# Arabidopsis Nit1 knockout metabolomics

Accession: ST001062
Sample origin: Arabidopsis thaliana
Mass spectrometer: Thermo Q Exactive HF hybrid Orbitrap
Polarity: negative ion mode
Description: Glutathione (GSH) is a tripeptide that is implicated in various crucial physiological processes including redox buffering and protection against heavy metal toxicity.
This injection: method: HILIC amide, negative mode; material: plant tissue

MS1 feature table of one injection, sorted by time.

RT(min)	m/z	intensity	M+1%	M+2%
1.33	165.9994	3.3e5	-	-
1.33	131.0703	2.9e5	-	-
1.34	427.0884	4.2e6	19	4
1.34	495.0763	2.7e6	19	-
1.34	444.0787	2.6e6	17	-
1.34	281.0667	4.5e5	-	-
1.34	193.0137	4.3e5	-	-
1.34	321.0619	4.0e5	-	-
1.34	508.9957	3.6e5	-	-
1.35	448.0866	2.7e6	-	-
1.35	121.0284	2.9e5	-	-
1.35	334.0936	4.5e6	-	-
1.35	397.0891	3.6e6	18	-
1.35	138.0550	3.3e6	-	-
1.35	372.0669	2.2e6	-	-
1.35	319.0859	1.6e6	-	-
1.35	305.1067	9.2e5	-	-
1.35	113.9947	7.4e5	-	-
1.35	182.0452	7.3e5	-	-
1.35	126.9039	6.3e5	-	-
1.35	234.0771	3.8e5	-	-
1.35	216.0665	3.3e5	-	-
1.36	285.0189	4.7e6	-	-
1.36	279.0909	3.4e6	-	-
1.36	177.0397	3.3e6	6	-
1.36	173.0812	1.7e6	-	-
1.36	190.0538	1.2e6	-	-
1.36	159.0654	8.8e5	-	-
1.36	152.9951	5.1e5	-	-
1.36	295.1222	3.9e5	-	-
1.36	96.9588	3.7e5	-	-
1.36	139.0060	3.6e5	-	-
1.36	301.0137	3.4e5	-	-
1.36	241.1081	3.0e5	-	-
1.36	166.0501	2.9e5	-	-
1.36	125.0233	2.8e5	-	-
1.36	155.0341	2.7e5	-	-
1.37	186.1129	4.7e6	9	-
1.37	117.0182	4.0e6	4	-
1.37	314.0132	2.8e6	9	-
1.37	285.9787	2.4e6	-	-
1.37	72.9918	2.1e6	-	-
1.37	207.0117	1.5e6	-	-
1.37	433.0570	1.4e6	-	-
1.37	240.0192	1.4e6	-	-
1.37	199.0065	8.2e5	-	-
1.37	154.9977	5.6e5	-	-
1.37	281.1066	4.7e5	-	-
1.37	217.0615	4.5e5	-	-
1.37	419.0417	4.5e5	-	-
1.37	128.0091	4.2e5	-	-
1.37	156.0293	3.0e5	-	-
1.38	175.0240	4.8e6	7	1
1.38	350.0883	3.8e6	-	-
1.38	288.9994	2.9e6	-	-
1.38	263.0895	2.7e6	12	-
1.38	99.0075	2.6e6	-	-
1.38	244.0615	2.6e6	14	-
1.38	115.0025	2.5e6	5	-
1.38	389.1245	2.5e6	-	-
1.38	304.0829	1.9e6	17	-
1.38	91.0025	1.8e6	-	-
1.38	129.0182	1.6e6	-	-
1.38	429.1041	1.6e6	-	-
1.38	340.0594	1.5e6	-	-
1.38	210.0083	1.5e6	-	-
1.38	145.0132	1.2e6	-	-
1.38	111.0076	9.8e5	-	-
1.38	142.9976	9.4e5	-	-
1.38	116.0494	5.4e5	-	-
1.38	333.1458	5.1e5	-	-
1.38	309.9653	5.1e5	-	-
1.38	71.0125	5.0e5	-	-
1.38	261.9804	5.0e5	-	-
1.38	339.9967	4.7e5	-	-
1.38	253.0467	4.6e5	-	-
1.38	342.0564	4.6e5	-	-
1.38	290.9953	3.7e5	-	-
1.38	297.1380	3.5e5	-	-
1.38	157.0133	3.5e5	-	-
1.38	85.0282	3.3e5	-	-
1.38	84.0078	2.9e5	-	-
1.38	367.0784	2.0e6	-	-
1.38	419.1351	1.6e6	25	-
1.38	95.0239	1.6e6	-	-
1.38	446.0944	1.2e6	-	-
1.38	419.0755	1.1e6	-	-
1.38	383.0986	8.4e5	-	-
1.38	172.0971	7.6e5	-	-
1.38	373.0206	5.2e5	-	-
1.38	281.1395	4.7e5	-	-
1.38	144.0292	3.2e5	-	-
1.39	274.9839	2.5e6	6	14
1.39	91.0025	2.0e6	-	-
1.39	213.9833	1.2e6	-	-
1.39	207.0506	5.6e5	14	-
1.39	190.9279	5.4e5	-	-
1.39	251.0409	4.2e5	-	-
1.39	179.0455	3.2e5	-	-
1.39	325.9810	3.2e5	-	-
1.39	621.4382	3.0e5	-	-
1.39	247.9645	2.9e5	-	-
1.40	245.0303	8.3e5	-	-
1.40	187.8604	8.1e5	-	-
1.40	189.8574	5.5e5	-	-
1.40	308.0262	4.1e5	10	-
1.40	214.8796	3.3e5	-	-
1.40	205.0350	2.8e6	8	-
1.40	308.0626	1.3e6	-	-
1.40	281.0436	9.4e5	-	-
1.40	445.1144	3.4e5	22	-
1.41	132.8668	1.1e6	-	-
1.41	654.1690	6.9e5	34	8
1.42	65.6862	3.7e5	-	-
1.43	254.9817	4.5e6	6	5
1.43	418.0996	6.5e5	16	-
1.43	320.0625	3.9e5	12	-
1.44	101.0232	1.1e6	4	-
1.44	111.0076	6.4e5	5	-
1.44	391.0805	4.6e5	21	29
1.44	226.9962	3.9e5	-	-
1.44	295.0824	3.7e5	16	-
1.44	401.1094	3.0e5	24	-
1.45	165.0219	1.1e6	6	6
1.45	98.0235	9.6e5	-	-
1.45	415.0492	5.3e5	14	10
1.45	293.0436	3.9e5	-	-
1.45	352.0533	8.1e5	14	8
1.45	743.4886	7.0e5	-	-
1.45	741.4733	7.0e5	-	-
1.45	231.0145	6.2e5	10	-
1.45	388.0301	5.0e5	14	42
1.45	203.0193	3.4e5	-	-
1.47	144.9225	8.4e5	-	-
1.47	115.9196	6.9e5	-	-
1.48	142.9976	1.9e6	6	-
1.48	173.0084	1.9e6	7	2
1.48	277.1229	8.1e5	12	-
1.48	116.9274	8.0e5	-	-
1.48	313.0999	5.1e5	12	32
1.48	113.0233	3.8e5	-	-
1.48	251.9918	3.2e5	9	28
1.48	340.1187	3.1e5	12	-
1.49	100.9324	2.9e6	-	-
1.49	239.0309	2.3e6	10	-
1.49	157.0498	7.1e5	8	-
1.49	115.9197	6.8e5	-	-
1.49	302.0269	5.8e5	10	-
1.49	101.9326	3.3e5	9	-
1.49	216.0147	2.9e5	-	-
1.50	111.0440	3.5e6	6	-
1.50	116.9274	7.1e5	-	-
1.50	84.9499	5.4e5	-	-
1.50	257.8194	4.9e5	-	-
1.50	255.8223	4.5e5	-	-
1.50	329.0518	4.3e5	12	-
1.50	138.0550	3.5e5	11	-
1.52	126.9519	4.4e5	-	-
1.53	173.0812	1.0e6	11	-
1.53	165.0185	6.3e5	-	-
1.53	742.4768	3.3e5	-	-
1.53	101.0232	6.3e5	-	-
1.53	214.0129	3.1e5	-	-
1.55	137.0234	1.7e6	7	-
1.55	99.0440	5.6e5	-	-
1.55	116.9274	5.5e5	-	-
1.55	143.0340	4.2e5	8	-
1.56	144.0445	1.1e6	-	-
1.57	145.0498	8.5e5	6	-
1.57	210.0084	6.7e5	6	13
1.58	173.0197	6.3e5	7	-
1.58	351.9760	3.6e5	9	44
1.59	151.0392	5.2e5	9	-
1.59	221.0453	2.9e5	15	-
1.60	82.9529	3.7e6	-	-
1.60	129.0183	1.5e6	-	-
1.61	164.0201	1.3e6	-	-
1.61	100.0028	5.3e5	-	-
1.62	72.9918	7.4e5	-	-
1.62	315.0297	4.5e5	31	-
1.63	184.0609	3.9e6	8	1
1.63	61.9870	2.3e6	-	-
1.63	226.0034	1.0e6	6	13
1.63	132.8669	7.4e5	-	-
1.64	84.9499	2.2e6	-	-
1.64	83.0238	8.2e5	4	28
1.64	283.9817	6.7e5	7	34
1.64	71.0126	6.5e5	-	-
1.64	133.0132	3.8e5	-	-
1.64	89.0232	3.6e5	-	-
1.65	101.0232	4.5e5	-	-
1.66	134.8642	1.8e6	-	-
1.66	115.0026	3.4e6	-	-
1.66	186.1130	5.5e5	12	-
1.66	178.0173	5.0e5	-	-
1.66	73.0282	3.5e5	-	-
1.66	285.0190	2.9e5	-	-
1.66	401.1244	2.8e5	26	-
1.67	98.9056	6.0e5	-	-
1.67	167.8359	5.9e5	-	-
1.67	180.9229	5.2e5	-	-
1.67	155.0341	4.2e5	10	-
1.67	182.9207	3.5e5	-	-
1.67	138.0379	3.2e5	-	-
1.68	159.0654	2.2e6	8	-
1.68	136.8620	2.0e6	-	-
1.68	84.9500	1.3e6	-	-
1.68	169.8332	7.2e5	-	-
1.68	232.7638	6.3e5	-	-
1.68	155.8732	4.8e5	-	-
1.68	234.7614	4.4e5	-	-
1.68	108.9345	3.5e5	-	-
1.68	171.8308	3.4e5	-	-
1.68	230.7662	3.4e5	-	-
1.68	138.8591	3.1e5	-	-
1.68	234.9340	3.0e5	-	-
1.69	196.0246	1.2e6	9	-
1.70	61.9870	3.4e6	-	-
1.70	122.0236	2.8e5	-	-
1.70	175.0241	2.2e6	7	1
1.70	294.0471	3.1e5	12	-
1.71	267.0280	9.7e5	12	32
1.71	93.0446	8.3e5	6	-
1.72	211.9876	6.7e5	-	-
1.72	165.0298	4.5e5	-	-
1.75	61.9871	3.1e6	-	-
1.75	71.0126	5.0e5	-	-
1.77	320.0779	8.5e5	18	-
1.77	171.0114	4.4e5	11	-
1.77	260.0567	4.1e5	14	-
1.77	173.0448	3.3e5	-	-
1.77	179.0554	3.2e5	-	-
1.78	144.9225	6.2e5	-	-
1.78	116.9274	5.7e5	-	-
1.78	257.8194	5.4e5	-	-
1.78	255.8223	5.4e5	-	-
1.78	383.0737	3.0e5	14	-
1.79	61.9870	3.9e6	-	-
1.80	205.0350	7.7e5	-	-
1.80	171.0656	5.9e5	8	-
1.80	297.1380	5.7e5	13	5
1.80	389.1248	4.4e5	22	-
1.80	323.1351	3.1e5	14	-
1.80	333.1461	2.9e5	20	-
1.80	127.0026	2.8e5	-	-
1.81	208.9855	7.1e5	8	-
1.81	419.1354	3.2e5	24	-
1.82	61.9870	3.6e6	-	-
1.82	197.8075	1.2e6	-	-
1.82	195.8104	9.4e5	2	-
1.82	162.8383	7.0e5	4	-
1.82	199.8045	5.3e5	-	-
1.82	142.9976	5.2e5	5	-
1.82	110.9569	4.2e5	-	-
1.82	241.0718	3.9e5	13	-
1.85	223.0359	1.6e6	11	-
1.85	237.0616	5.6e5	-	-
1.85	227.0327	4.7e5	-	-
1.85	191.0556	3.4e5	8	-
1.86	161.0447	7.6e5	-	-
1.86	160.8412	7.3e5	3	-
1.86	99.0076	6.0e5	-	-
1.86	110.9569	5.6e5	-	-
1.86	207.0507	5.5e5	8	-
1.86	159.0291	4.3e5	7	-
1.86	89.0232	2.9e5	-	-
1.90	165.0185	8.5e5	9	-
1.90	551.1780	4.6e5	-	-
1.90	111.0076	3.5e5	-	-
1.91	61.9870	4.0e6	-	-
1.91	110.9746	1.6e6	-	-
1.92	183.0060	1.4e6	5	31
1.92	144.9225	4.6e5	-	-
1.92	89.0232	3.0e5	-	-
1.92	129.0183	3.0e6	6	1
1.92	147.0290	1.7e6	5	-
1.92	193.0348	1.6e6	7	-
1.92	132.8668	1.4e6	-	-
1.92	111.0076	3.5e5	-	-
1.93	187.8604	1.1e6	-	-
1.93	189.8575	6.5e5	-	-
1.94	415.1979	1.0e6	23	4
1.95	214.8797	2.3e6	3	33
1.95	168.8863	3.4e5	-	-
1.95	224.8267	3.1e5	-	-
1.95	222.8296	3.1e5	-	-
1.97	309.1194	9.5e5	14	-
1.97	432.1878	8.4e5	-	-
1.97	221.8744	4.6e5	-	-
1.97	294.0471	1.0e6	9	-
1.97	248.9218	5.2e5	-	-
1.97	134.8936	4.0e5	-	-
1.97	223.8721	3.0e5	-	-
1.99	301.1196	3.5e6	18	-
1.99	326.1096	1.5e6	12	-
2.00	210.0252	1.1e6	3	-
2.00	236.0048	9.6e5	-	-
2.00	460.0738	3.3e5	-	-
2.00	91.0024	1.6e6	-	-
2.03	61.9963	3.5e6	-	-
2.03	124.9829	4.8e5	-	-
2.03	101.0232	3.1e5	-	-
2.04	145.0497	1.4e6	-	-
2.04	100.9324	1.1e6	-	-
2.05	61.9783	4.4e6	-	-
2.05	852.2590	2.0e6	43	14
2.05	462.1447	3.5e5	-	-
2.06	463.1464	4.3e6	19	-
2.06	360.0940	6.2e5	-	-
2.07	61.9777	4.7e6	-	-
2.07	151.0061	8.8e5	-	-
2.08	91.0024	1.4e6	-	-
2.11	61.7257	3.3e5	-	-
2.11	62.2500	3.1e5	-	-
2.11	362.0734	5.8e5	-	-
2.11	120.0339	4.5e5	-	-
2.11	415.1979	3.4e5	-	-
2.12	239.0923	8.1e5	-	-
2.12	254.0154	4.1e5	-	-
2.12	299.8926	4.0e5	-	-
2.12	163.8812	3.0e5	-	-
2.12	286.8969	2.9e5	-	-
2.13	61.3977	4.2e5	-	-
2.14	61.5801	4.3e5	-	-
2.15	398.1095	4.9e5	-	-
2.16	430.1721	1.3e6	18	-
2.16	446.1672	4.5e5	-	-
2.17	448.3565	4.1e5	-	-
2.17	299.8924	4.0e5	-	-
2.19	431.1925	3.4e6	-	-
2.19	210.0252	4.3e5	-	-
2.20	112.0455	1.3e6	-	-
2.20	61.3952	8.6e5	-	-
2.20	62.5875	8.6e5	-	-
2.20	112.2965	3.3e5	-	-
2.22	112.0479	6.7e5	-	-
2.22	186.9052	4.1e6	-	-
2.22	248.8937	3.6e6	-	-
2.22	159.8860	2.7e6	-	-
2.22	346.0782	2.4e6	17	-
2.22	161.8839	1.5e6	-	-
2.22	147.0289	1.4e6	-	-
2.22	359.0783	8.0e5	-	-
2.22	89.0232	6.3e5	-	-
2.22	132.8668	4.7e5	-	-
2.22	383.0736	3.9e5	-	-
2.23	188.9034	2.2e6	-	-
2.23	433.1914	1.6e6	-	-
2.23	250.8919	1.4e6	-	-
2.23	587.2467	1.3e6	-	-
2.23	303.8870	6.1e5	-	-
2.23	163.8812	3.7e5	-	-
2.23	155.8733	3.5e5	-	-
2.25	191.0192	3.3e5	-	-
2.26	174.0400	4.4e6	-	-
2.26	237.0364	2.2e6	-	-
2.26	84.0078	1.4e6	-	-
2.26	175.0241	5.2e5	-	-
2.27	61.3961	7.7e5	-	-
2.28	200.0196	8.4e5	-	-
2.28	61.5799	7.1e5	-	-
2.28	410.1673	5.9e5	-	-
2.28	242.8997	3.9e5	-	-
2.28	420.1516	4.6e6	20	-
2.28	87.0075	1.8e6	-	-
2.28	448.1102	1.2e6	-	-
2.28	265.9123	9.1e5	-	-
2.28	446.1673	7.7e5	-	-
2.28	282.9023	4.9e5	-	-
2.28	99.0076	4.1e5	-	-
2.28	326.1094	3.6e5	-	-
2.30	61.3972	1.0e6	-	-
2.31	62.5853	1.0e6	-	-
2.35	396.1051	3.3e6	-	-
2.39	304.0789	2.8e6	-	-
2.39	397.1086	5.7e5	-	-
2.39	62.3972	9.4e5	-	-
2.39	61.5805	8.8e5	-	-
2.39	293.1667	7.2e5	-	-
2.39	193.9099	4.2e5	-	-
2.40	424.1366	1.9e6	21	-
2.40	62.5853	9.7e5	-	-
2.41	61.3963	1.2e6	-	-
2.41	182.0452	1.1e6	-	-
2.41	282.9023	6.5e5	-	-
2.43	446.1674	6.5e5	-	-
2.43	308.0093	5.1e5	-	-
2.45	213.9163	9.5e5	-	-
2.45	61.3948	1.6e6	-	-
2.48	274.1197	4.0e6	-	-
2.48	286.8968	6.2e5	-	-
2.50	175.0241	6.7e5	-	-
2.50	116.9274	5.8e5	-	-
2.50	163.0427	4.5e5	-	-
2.51	263.0159	2.6e6	-	-
2.51	269.9067	2.6e6	-	-
2.51	200.0196	1.1e6	-	-
2.51	432.1549	8.7e5	-	-
2.51	282.9023	7.7e5	-	-
2.51	162.9130	7.0e5	-	-
